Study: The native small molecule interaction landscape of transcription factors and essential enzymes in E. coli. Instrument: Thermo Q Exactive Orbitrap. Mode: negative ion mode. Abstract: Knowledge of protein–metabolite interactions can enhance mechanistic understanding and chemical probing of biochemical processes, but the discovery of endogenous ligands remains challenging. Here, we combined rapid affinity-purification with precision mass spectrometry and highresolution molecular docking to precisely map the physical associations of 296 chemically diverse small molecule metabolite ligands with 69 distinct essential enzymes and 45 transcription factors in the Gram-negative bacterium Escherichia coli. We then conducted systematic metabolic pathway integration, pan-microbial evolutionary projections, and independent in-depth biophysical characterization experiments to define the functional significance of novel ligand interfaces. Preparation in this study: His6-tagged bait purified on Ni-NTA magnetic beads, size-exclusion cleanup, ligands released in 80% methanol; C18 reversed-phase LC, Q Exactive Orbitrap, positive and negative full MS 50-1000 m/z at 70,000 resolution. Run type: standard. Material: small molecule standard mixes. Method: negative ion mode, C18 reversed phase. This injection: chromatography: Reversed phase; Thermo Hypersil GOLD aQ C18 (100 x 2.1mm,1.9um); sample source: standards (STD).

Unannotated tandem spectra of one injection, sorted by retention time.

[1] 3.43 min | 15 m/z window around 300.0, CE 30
mz_array: [79.9558,87.0072,109.0276,118.9648,135.0437,136.9310,146.9600,148.9558,164.9264,174.9550,179.0345,183.0109,267.0203,299.0951]
intensity_array: [22,28,28,163,26,82,999,37,57,761,33,136,23,214]

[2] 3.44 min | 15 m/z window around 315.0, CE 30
mz_array: [57.0331,79.9558,87.0072,99.0440,137.7548,146.9601,174.9550,183.0109,236.9048,264.9011,290.8770,311.1698,313.1102,314.1159]
intensity_array: [154,132,180,143,95,376,189,990,131,115,134,361,999,268]

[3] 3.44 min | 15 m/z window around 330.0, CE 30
mz_array: [57.0331,68.9943,87.0073,91.7554,127.0753,146.9603,166.9925,183.0107,184.0149,210.9044,257.0341,325.1847,327.1274,327.1630]
intensity_array: [105,999,87,111,80,107,626,462,88,83,94,307,124,141]

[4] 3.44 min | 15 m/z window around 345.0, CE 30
mz_array: [87.0076,91.7626,146.9602,148.9559,170.0036,174.9536,183.0110,184.0141,199.0067,220.9290,266.9335,310.9223,341.1787,342.1833]
intensity_array: [67,79,234,69,62,61,772,97,99,106,69,69,999,165]

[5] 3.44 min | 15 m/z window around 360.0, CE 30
mz_array: [59.0124,87.0071,97.0650,120.9607,146.9605,148.9548,174.9556,196.9439,236.9058,257.0337,264.9008,280.8987,308.8892,326.9002]
intensity_array: [712,476,497,608,999,481,518,951,692,508,836,589,454,905]

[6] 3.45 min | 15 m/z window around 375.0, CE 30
mz_array: [57.0331,59.0125,82.9594,136.9317,146.9597,164.9272,170.0033,171.0078,174.9550,196.9430,196.9852,218.9856,282.9483,311.9745]
intensity_array: [127,118,505,121,445,140,769,120,280,131,124,999,496,270]

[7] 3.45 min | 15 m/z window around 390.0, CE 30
mz_array: [57.0331,59.0124,111.4384,118.9649,127.0753,146.9601,174.9555,227.0230,229.0392,257.0331,290.9868,294.1470,357.6317,386.9943]
intensity_array: [168,164,133,133,301,999,591,244,266,376,134,140,141,227]

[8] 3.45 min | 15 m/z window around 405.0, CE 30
mz_array: [57.0333,58.1407,66.0343,97.0649,120.9607,146.9604,148.9552,174.9557,202.1117,237.3319,276.1562,280.8938,338.0878,360.4583]
intensity_array: [536,378,385,431,424,984,740,999,399,357,367,424,367,371]

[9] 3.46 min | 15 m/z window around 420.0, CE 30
mz_array: [60.9149,70.7338,71.9403,111.3200,127.0756,129.3000,133.9411,146.9602,151.0028,174.9553,178.9986,264.9009,282.9284,308.8885]
intensity_array: [288,290,308,316,644,291,294,999,371,853,394,466,428,385]

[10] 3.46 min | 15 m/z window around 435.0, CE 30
mz_array: [91.7552,127.0754,146.9599,163.1575,174.9554,210.3026,264.9024,280.8957,319.5695]
intensity_array: [632,432,999,288,957,371,391,426,347]

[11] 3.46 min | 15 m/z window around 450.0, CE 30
mz_array: [52.2614,57.0331,97.0641,127.0752,146.9603,174.9555,176.0668,227.0218,229.0391,231.0319,248.6801,257.0343,380.5738,404.3427]
intensity_array: [236,311,242,579,999,456,271,288,322,248,300,584,283,253]

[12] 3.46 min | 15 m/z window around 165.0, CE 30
mz_array: [68.9943,102.9872,115.0751,116.0493,116.9272,117.9274,136.9310,142.9236,147.0441,160.9344,162.8384,163.8391]
intensity_array: [999,23,28,46,189,22,38,30,27,23,25,35]
